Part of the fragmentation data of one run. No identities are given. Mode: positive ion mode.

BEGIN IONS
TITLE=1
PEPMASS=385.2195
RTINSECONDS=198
103.041 314
120.084 640
129.108 510
133.066 207
133.091 812
136.079 390
143.121 310
162.096 239
169.140 257
177.117 516
204.106 238
207.119 295
215.147 695
220.112 207
221.095 205
229.161 999
371.235 210
385.216 224
END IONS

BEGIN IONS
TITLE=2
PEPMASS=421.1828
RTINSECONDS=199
110.075 22
120.083 24
129.104 29
136.080 41
226.126 19
280.164 19
305.167 86
306.171 35
363.174 605
364.176 114
421.182 999
END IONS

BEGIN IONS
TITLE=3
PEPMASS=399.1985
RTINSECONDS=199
103.043 999
120.085 533
129.103 513
133.090 247
136.081 329
147.069 289
156.083 201
157.082 212
167.073 214
185.169 225
190.092 214
201.104 219
224.105 200
237.132 208
241.136 243
295.093 204
382.142 247
399.198 376
END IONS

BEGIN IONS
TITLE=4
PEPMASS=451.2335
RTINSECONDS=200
103.058 108
110.076 79
120.085 999
121.089 153
133.070 84
141.071 229
150.067 76
159.081 205
175.094 148
180.103 87
187.076 207
219.153 101
235.115 338
265.165 254
306.141 80
432.268 77
435.234 85
449.210 112
END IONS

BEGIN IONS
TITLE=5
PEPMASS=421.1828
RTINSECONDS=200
110.073 19
129.106 21
136.080 46
273.134 22
305.167 91
363.175 609
364.179 94
421.182 999
END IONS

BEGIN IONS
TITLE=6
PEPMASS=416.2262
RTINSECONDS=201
103.043 999
110.074 255
120.085 181
129.105 240
136.078 189
150.061 129
159.117 167
165.059 149
173.139 143
187.089 136
188.074 127
197.135 174
201.130 127
207.129 148
215.145 156
224.111 156
228.136 132
356.122 170
END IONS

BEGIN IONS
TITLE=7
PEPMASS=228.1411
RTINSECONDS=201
153.062 35
154.070 471
155.069 55
181.082 999
182.085 171
199.093 490
200.095 113
END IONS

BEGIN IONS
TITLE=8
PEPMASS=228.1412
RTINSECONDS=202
154.070 420
155.071 97
180.074 34
181.082 999
182.086 163
199.093 555
200.096 75
END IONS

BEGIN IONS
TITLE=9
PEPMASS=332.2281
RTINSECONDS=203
110.075 139
120.083 124
128.112 109
129.108 78
131.091 69
136.078 95
143.125 69
150.060 72
155.082 66
173.133 999
174.137 128
183.127 77
195.086 92
223.082 659
224.088 102
227.079 74
233.134 137
269.092 85
END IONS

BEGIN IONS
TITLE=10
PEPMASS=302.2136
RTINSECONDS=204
100.079 43
105.075 34
112.080 110
120.085 34
132.107 76
140.074 58
143.123 999
144.127 66
149.100 31
156.106 43
160.085 32
166.127 35
171.120 35
184.137 45
230.089 35
238.186 41
266.187 75
END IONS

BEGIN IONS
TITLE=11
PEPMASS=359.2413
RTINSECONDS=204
113.112 169
138.097 278
141.107 470
152.071 126
155.123 797
156.083 190
156.106 140
166.091 185
183.118 534
200.146 999
201.130 376
215.104 120
229.130 108
229.166 118
245.196 120
255.181 202
299.161 131
357.184 124
END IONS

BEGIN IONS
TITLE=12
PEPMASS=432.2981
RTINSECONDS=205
133.091 999
134.095 65
175.103 50
177.119 539
178.122 43
205.097 35
221.147 98
227.113 138
283.185 46
327.217 40
371.243 46
415.269 172
416.269 40
END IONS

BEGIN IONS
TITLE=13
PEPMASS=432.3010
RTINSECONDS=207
89.063 41
131.077 31
133.092 999
134.095 70
175.103 34
177.120 430
178.123 49
183.085 60
205.099 143
221.147 75
227.113 667
327.214 33
371.244 43
415.272 156
END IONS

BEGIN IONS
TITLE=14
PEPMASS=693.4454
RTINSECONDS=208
120.086 606
121.091 39
133.091 83
166.093 63
177.119 75
221.142 37
233.172 71
279.181 999
280.182 179
415.272 117
END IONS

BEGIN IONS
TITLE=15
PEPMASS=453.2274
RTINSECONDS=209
101.076 58
120.085 135
129.106 123
136.079 58
150.063 125
152.076 57
161.137 56
166.094 59
176.113 55
190.133 73
193.107 57
227.112 76
246.197 75
281.139 80
393.225 317
394.229 85
451.232 985
453.228 999
END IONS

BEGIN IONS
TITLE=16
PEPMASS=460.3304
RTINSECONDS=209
120.086 449
129.107 488
130.089 331
133.091 406
136.081 939
163.078 316
169.139 369
177.115 277
201.127 700
215.148 999
216.154 299
229.128 296
235.118 290
243.141 455
249.170 294
279.148 452
282.151 301
331.100 304
END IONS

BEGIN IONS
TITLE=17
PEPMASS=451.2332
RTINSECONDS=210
120.086 10
246.193 10
393.225 310
394.228 57
395.228 9
451.233 999
END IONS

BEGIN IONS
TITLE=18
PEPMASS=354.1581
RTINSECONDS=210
122.066 188
130.070 761
134.065 473
136.081 162
150.061 999
152.076 797
159.097 209
163.092 463
207.085 249
225.096 424
249.112 360
263.128 177
267.122 208
275.128 326
279.123 175
281.137 399
292.155 168
293.139 160
END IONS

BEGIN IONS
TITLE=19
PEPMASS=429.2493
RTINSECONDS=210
103.043 539
110.075 58
120.083 71
131.075 77
133.090 999
136.080 187
147.071 67
171.118 47
171.156 46
173.135 53
175.104 74
177.119 351
221.147 69
229.162 109
237.132 104
323.121 46
371.242 62
415.271 152
END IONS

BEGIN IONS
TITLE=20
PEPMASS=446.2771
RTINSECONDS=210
103.043 999
131.075 191
133.092 484
147.070 245
149.067 58
175.103 170
177.118 271
183.116 66
187.113 205
191.100 114
201.136 60
207.132 81
215.110 85
219.129 60
221.144 78
235.125 77
263.147 72
429.249 102
END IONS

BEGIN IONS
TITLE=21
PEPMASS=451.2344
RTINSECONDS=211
136.079 10
263.147 9
393.227 301
394.229 74
395.232 10
451.235 999
END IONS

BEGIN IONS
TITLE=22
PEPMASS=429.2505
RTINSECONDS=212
103.042 499
130.072 133
133.091 999
136.081 380
143.124 284
171.121 181
173.137 220
175.102 132
177.118 588
186.099 118
197.135 124
200.145 174
201.130 153
208.107 120
233.158 134
237.133 211
254.154 121
415.271 190
END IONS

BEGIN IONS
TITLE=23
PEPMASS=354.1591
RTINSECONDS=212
110.075 272
130.069 895
134.064 432
150.060 999
152.076 931
161.078 208
163.092 722
181.104 210
207.084 231
215.148 311
225.096 395
249.113 354
263.131 342
267.123 270
275.131 463
279.124 359
281.139 331
293.143 252
END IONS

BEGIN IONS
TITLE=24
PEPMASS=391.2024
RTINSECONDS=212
119.053 44
120.086 38
129.107 41
136.081 263
145.082 36
173.078 80
188.079 33
211.087 32
227.129 37
245.138 80
246.137 33
249.132 42
273.134 490
274.135 86
291.146 179
292.148 33
295.169 34
391.202 999
END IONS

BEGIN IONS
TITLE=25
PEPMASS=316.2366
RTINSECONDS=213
114.097 49
120.086 68
129.111 48
130.066 51
132.105 68
146.066 64
150.061 41
157.140 999
158.141 109
175.100 40
185.133 111
188.076 71
208.102 46
235.096 71
245.195 102
271.120 49
272.114 46
314.167 41
END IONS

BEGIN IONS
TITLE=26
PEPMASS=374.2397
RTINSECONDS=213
102.059 226
109.081 204
110.074 200
116.076 181
120.086 316
129.107 182
132.108 279
137.076 393
146.066 224
155.088 552
157.140 197
170.124 187
188.077 605
197.137 948
205.104 265
215.147 999
243.145 330
268.176 737
END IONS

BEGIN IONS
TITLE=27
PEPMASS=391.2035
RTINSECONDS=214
120.085 488
126.094 188
129.110 203
136.081 990
159.103 140
164.078 151
166.095 117
180.111 153
183.121 119
210.083 150
225.136 150
233.108 125
249.130 176
249.167 125
273.134 454
291.144 360
389.196 128
391.203 999
END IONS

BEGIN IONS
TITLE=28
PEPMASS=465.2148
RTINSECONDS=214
120.087 23
129.107 19
136.082 46
201.130 17
229.163 37
349.199 69
407.207 547
408.211 81
465.214 999
END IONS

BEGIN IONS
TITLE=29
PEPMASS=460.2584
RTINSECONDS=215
103.044 999
129.108 187
147.071 341
163.104 177
171.158 235
189.093 216
197.135 137
199.190 154
201.131 353
207.126 134
215.147 142
217.093 250
229.129 222
229.167 224
230.085 198
235.119 167
243.143 168
331.093 136
END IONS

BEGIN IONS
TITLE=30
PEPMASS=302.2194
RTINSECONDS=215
103.060 164
110.078 136
120.086 258
131.053 124
132.108 269
143.124 999
144.130 141
159.096 157
160.082 242
161.104 119
175.094 130
180.111 115
210.103 151
212.116 159
214.096 117
222.092 118
258.126 180
286.087 143
END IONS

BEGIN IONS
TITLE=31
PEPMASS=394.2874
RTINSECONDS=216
93.074 45
98.064 268
121.107 593
122.108 71
124.081 392
125.084 44
136.082 233
138.097 46
150.097 710
151.101 88
206.163 999
207.166 99
209.137 123
215.150 32
235.154 206
237.132 32
291.219 142
376.276 124
END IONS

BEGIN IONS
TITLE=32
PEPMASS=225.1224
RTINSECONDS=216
91.059 287
105.075 224
119.091 734
120.092 122
121.107 116
125.065 115
133.106 349
137.102 544
145.023 158
154.071 463
161.102 295
164.115 121
165.097 135
179.070 182
181.083 999
189.048 153
199.094 555
207.061 136
END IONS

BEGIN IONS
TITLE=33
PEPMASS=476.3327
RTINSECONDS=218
133.093 999
134.096 56
175.104 45
177.121 616
178.125 47
221.149 101
227.116 40
249.130 386
265.178 37
327.219 32
415.272 53
459.304 164
460.306 51
END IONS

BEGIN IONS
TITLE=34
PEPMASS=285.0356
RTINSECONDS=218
92.055 143
108.050 999
109.054 67
130.023 145
132.021 47
156.019 898
157.021 70
158.015 34
END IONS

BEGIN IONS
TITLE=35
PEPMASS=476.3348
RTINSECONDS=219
133.093 999
134.097 76
175.105 56
177.121 534
178.125 46
221.149 93
227.115 53
249.130 464
265.178 47
415.277 30
459.306 143
460.308 37
END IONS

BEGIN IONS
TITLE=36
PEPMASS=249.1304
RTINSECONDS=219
100.996 321
125.000 112
139.059 382
145.025 999
150.136 175
152.067 100
161.074 436
163.036 562
174.082 169
181.048 111
183.087 399
189.053 843
190.059 127
205.102 361
207.065 601
227.116 379
233.081 587
249.131 258
END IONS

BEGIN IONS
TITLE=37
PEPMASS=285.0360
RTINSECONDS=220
92.055 159
108.051 999
109.054 60
130.023 129
132.020 52
156.020 761
157.023 50
158.017 37
END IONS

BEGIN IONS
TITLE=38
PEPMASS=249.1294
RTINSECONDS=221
100.996 316
103.063 126
139.057 293
145.023 591
150.135 457
152.067 219
161.073 365
163.035 481
174.078 122
183.087 228
189.053 999
190.056 206
205.047 117
205.101 203
207.063 557
227.114 365
233.080 616
249.129 363
END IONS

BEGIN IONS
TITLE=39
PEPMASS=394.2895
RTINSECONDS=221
93.075 72
98.065 326
120.086 129
121.107 767
122.109 92
124.082 480
125.082 54
136.082 283
150.098 958
151.100 122
175.095 61
206.163 999
207.167 99
209.138 136
235.155 260
291.219 115
376.279 156
394.290 46
END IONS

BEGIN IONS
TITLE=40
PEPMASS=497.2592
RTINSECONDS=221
120.087 58
129.107 51
148.041 43
156.017 53
169.105 53
173.100 60
199.113 39
229.165 59
262.128 39
267.130 46
317.138 41
333.168 43
437.254 317
438.258 41
468.293 44
495.265 999
495.366 55
497.261 893
END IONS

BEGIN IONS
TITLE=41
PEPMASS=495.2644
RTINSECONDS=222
120.087 7
136.082 7
437.255 225
438.260 46
439.259 8
495.264 999
END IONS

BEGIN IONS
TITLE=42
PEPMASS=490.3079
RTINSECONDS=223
103.044 999
120.086 139
131.077 156
133.092 903
136.082 143
147.072 256
163.103 129
166.092 79
175.104 180
177.119 523
191.098 129
207.132 104
215.149 104
221.148 145
235.127 145
244.105 78
437.254 81
473.280 142
END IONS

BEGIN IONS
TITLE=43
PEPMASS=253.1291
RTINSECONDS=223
132.075 122
133.082 126
146.091 120
147.098 638
148.103 134
160.107 102
161.074 120
161.113 717
162.119 247
165.111 210
175.094 161
189.111 257
193.106 113
207.122 519
208.123 155
217.106 249
235.117 999
236.121 164
END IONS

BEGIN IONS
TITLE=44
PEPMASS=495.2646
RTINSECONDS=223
120.086 14
393.227 7
437.255 246
438.259 65
439.260 14
493.249 14
495.264 999
END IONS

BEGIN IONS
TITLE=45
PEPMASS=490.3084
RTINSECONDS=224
103.044 999
120.089 287
121.091 156
129.107 123
131.075 383
133.092 811
136.082 182
147.071 271
171.119 120
175.106 166
177.120 492
178.122 130
185.173 137
201.132 137
207.128 177
215.148 137
229.164 124
235.127 153
END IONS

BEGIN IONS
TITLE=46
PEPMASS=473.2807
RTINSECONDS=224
103.044 301
129.105 122
131.076 128
133.092 999
136.081 158
171.088 95
175.105 92
177.119 858
187.116 111
199.188 124
201.132 131
203.112 205
205.104 108
229.128 125
230.128 89
231.106 114
243.144 95
459.300 358
END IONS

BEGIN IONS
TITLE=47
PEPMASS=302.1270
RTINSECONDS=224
100.025 73
119.065 193
130.071 78
137.053 104
138.061 160
143.121 156
146.035 103
146.065 108
148.070 101
149.077 999
150.081 119
152.076 226
153.085 244
165.073 217
188.079 74
226.098 95
243.121 128
302.129 101
END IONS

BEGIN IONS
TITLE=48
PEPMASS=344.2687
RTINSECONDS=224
110.076 77
122.066 81
132.106 110
134.103 71
136.085 81
145.072 79
164.078 79
183.156 65
185.174 999
186.176 74
213.168 122
231.181 107
239.083 98
245.195 145
267.074 94
285.089 76
324.151 58
328.167 63
END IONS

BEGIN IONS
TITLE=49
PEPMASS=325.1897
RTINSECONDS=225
136.082 549
137.084 41
164.078 999
165.080 122
182.089 161
END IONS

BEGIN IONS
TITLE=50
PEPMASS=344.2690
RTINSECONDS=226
120.086 107
129.109 97
132.108 116
174.137 61
177.113 60
185.173 999
186.101 60
186.174 120
199.189 441
213.171 147
227.187 66
231.180 210
239.081 106
245.197 203
249.124 85
267.075 84
328.164 64
342.241 66
END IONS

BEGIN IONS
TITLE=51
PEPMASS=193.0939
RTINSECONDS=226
105.075 196
116.054 559
117.033 147
117.062 211
118.071 858
120.012 136
123.049 330
132.082 190
135.050 201
135.114 131
136.049 131
138.136 259
145.037 199
145.081 650
149.068 234
152.106 175
173.078 875
191.089 999
END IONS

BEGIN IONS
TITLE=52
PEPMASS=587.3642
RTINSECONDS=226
129.109 460
136.084 585
155.077 810
182.088 399
183.121 632
201.131 999
211.150 439
214.164 416
215.145 726
228.143 570
229.162 443
231.107 424
245.124 842
329.203 452
339.180 441
357.191 626
358.199 420
585.355 426
END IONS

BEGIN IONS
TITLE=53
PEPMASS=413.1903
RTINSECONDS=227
115.060 93
118.071 71
130.070 76
132.087 98
133.071 141
144.087 201
146.102 121
164.078 119
172.084 150
190.095 885
191.098 114
216.075 85
217.106 171
235.119 92
245.103 396
247.118 66
291.111 999
292.115 142
END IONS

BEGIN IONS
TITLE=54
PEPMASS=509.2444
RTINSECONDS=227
110.075 49
116.073 55
120.086 65
136.081 59
156.087 37
166.095 62
177.109 38
187.118 46
209.145 33
228.144 36
247.148 36
252.141 35
393.225 59
451.235 328
452.242 90
464.293 36
507.268 53
509.244 999
END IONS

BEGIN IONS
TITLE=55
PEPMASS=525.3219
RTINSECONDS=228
271.145 32
271.647 14
525.325 999
END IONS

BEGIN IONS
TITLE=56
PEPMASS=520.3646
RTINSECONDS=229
131.078 41
133.094 999
134.097 53
175.107 42
177.122 543
178.125 53
221.150 95
249.131 43
265.180 40
271.146 527
503.336 175
504.337 48
END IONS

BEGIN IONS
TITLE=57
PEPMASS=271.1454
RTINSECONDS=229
100.997 332
139.059 380
145.025 869
152.068 129
161.073 553
163.037 570
174.082 170
183.087 429
189.053 900
196.096 170
205.103 319
207.065 639
227.115 334
233.082 999
234.087 124
249.130 549
251.093 499
271.145 465
END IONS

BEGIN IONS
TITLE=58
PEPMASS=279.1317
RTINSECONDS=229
116.970 452
132.965 163
138.040 999
147.045 514
158.983 169
160.054 273
160.997 448
176.993 121
179.009 523
182.068 202
187.016 100
203.012 131
205.027 760
206.030 141
222.028 110
231.044 251
249.055 612
275.071 118
END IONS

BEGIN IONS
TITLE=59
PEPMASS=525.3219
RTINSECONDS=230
271.145 13
525.325 999
END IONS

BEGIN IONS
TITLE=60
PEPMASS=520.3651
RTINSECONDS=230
131.077 46
133.094 999
134.097 73
175.106 44
177.122 522
178.126 45
221.150 106
265.179 44
271.145 126
283.191 33
309.207 31
459.307 31
503.336 179
504.340 37
END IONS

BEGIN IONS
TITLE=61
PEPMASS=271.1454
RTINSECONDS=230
91.060 186
100.996 283
139.059 380
145.025 999
161.072 486
163.037 596
165.008 176
174.080 256
183.086 366
189.053 758
205.102 256
207.065 674
227.116 292
233.082 941
234.087 129
249.132 527
251.094 494
271.145 429
END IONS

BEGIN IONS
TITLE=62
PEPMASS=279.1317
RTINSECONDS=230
116.970 280
120.088 128
125.033 123
132.966 139
138.040 999
139.042 127
147.045 587
160.054 173
160.998 313
176.994 145
179.009 480
182.068 135
204.022 119
205.027 706
207.028 119
231.045 196
235.102 116
249.056 428
END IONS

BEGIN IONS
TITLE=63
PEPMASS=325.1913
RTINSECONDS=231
121.070 55
122.065 46
126.097 320
130.071 43
136.083 999
137.066 256
138.065 44
154.095 79
164.078 733
165.064 142
182.090 281
183.076 86
183.095 45
188.079 60
200.100 83
250.120 98
254.134 43
292.131 43
END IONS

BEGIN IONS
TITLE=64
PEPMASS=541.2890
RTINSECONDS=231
129.109 43
136.083 40
185.174 39
187.071 30
187.117 39
194.092 36
213.169 33
215.151 44
227.116 32
229.167 53
243.148 32
245.119 43
277.119 30
347.176 31
481.285 63
482.293 37
539.294 521
541.289 999
END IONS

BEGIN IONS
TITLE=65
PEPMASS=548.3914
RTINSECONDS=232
116.077 429
120.087 494
133.093 999
159.098 739
166.095 375
177.116 487
180.111 373
186.143 413
187.117 373
215.155 361
221.144 420
271.141 422
298.159 380
385.101 380
403.111 517
404.127 528
546.210 431
548.399 391
END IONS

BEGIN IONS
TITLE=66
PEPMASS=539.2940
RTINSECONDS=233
120.086 6
136.080 5
437.258 8
481.285 157
482.289 34
483.291 14
539.294 999
END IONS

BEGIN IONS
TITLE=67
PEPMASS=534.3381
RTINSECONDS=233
103.044 999
104.047 90
120.085 106
131.077 127
133.092 824
136.082 97
147.073 215
163.104 114
175.104 237
177.120 339
191.099 97
207.131 86
219.130 70
221.150 153
235.129 135
279.155 92
517.309 189
532.260 68
END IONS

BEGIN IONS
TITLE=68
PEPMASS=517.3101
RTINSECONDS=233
103.044 407
120.087 41
129.106 36
131.075 81
133.093 999
134.098 44
136.082 39
137.067 38
147.073 51
163.102 42
175.104 86
177.120 537
187.114 48
207.129 46
221.149 118
265.174 66
415.275 37
503.330 183
END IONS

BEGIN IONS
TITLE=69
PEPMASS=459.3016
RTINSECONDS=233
110.075 270
120.085 223
129.109 347
133.092 372
136.083 522
143.126 205
169.146 215
177.123 246
201.131 485
207.106 250
211.152 214
229.166 556
249.133 206
263.154 219
299.116 999
317.128 850
317.169 301
457.215 404
END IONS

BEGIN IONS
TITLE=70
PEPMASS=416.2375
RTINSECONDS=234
110.076 38
120.085 45
136.080 45
138.099 47
143.124 34
157.139 49
185.172 43
255.125 265
256.126 78
273.136 999
274.138 149
275.122 33
414.218 33
416.239 61
END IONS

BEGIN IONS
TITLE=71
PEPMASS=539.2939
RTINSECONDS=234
116.077 10
120.086 21
136.082 19
159.098 11
185.171 9
203.114 19
215.152 19
226.121 11
229.161 13
271.139 14
291.116 14
295.183 11
312.167 10
481.285 181
482.288 65
483.297 9
537.276 13
539.294 999
END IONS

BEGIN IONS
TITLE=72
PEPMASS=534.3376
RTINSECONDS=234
103.044 999
116.079 155
120.086 231
129.106 166
130.069 171
131.076 189
133.092 418
136.081 229
147.068 288
159.100 245
177.118 309
180.110 245
183.126 134
207.127 194
215.147 327
343.158 137
517.309 143
532.242 182
END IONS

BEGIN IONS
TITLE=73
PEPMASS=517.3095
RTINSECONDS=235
103.043 106
120.086 105
131.076 65
133.092 999
136.083 67
141.109 59
159.098 84
173.137 58
175.104 163
177.120 696
180.110 79
187.114 65
201.097 65
215.145 69
221.148 118
265.175 64
279.147 62
503.329 170
END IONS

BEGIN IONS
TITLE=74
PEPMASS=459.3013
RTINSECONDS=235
116.076 259
120.087 409
123.047 310
130.093 285
133.091 268
136.083 451
175.093 264
185.171 299
187.118 396
199.190 273
201.132 514
211.120 277
211.156 306
214.098 273
229.124 280
299.115 756
317.125 999
457.247 413
END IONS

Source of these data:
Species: Homo sapiens
Mass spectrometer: maXis
Study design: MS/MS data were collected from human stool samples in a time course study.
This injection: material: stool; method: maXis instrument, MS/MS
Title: Human Stool Study from Human Stool
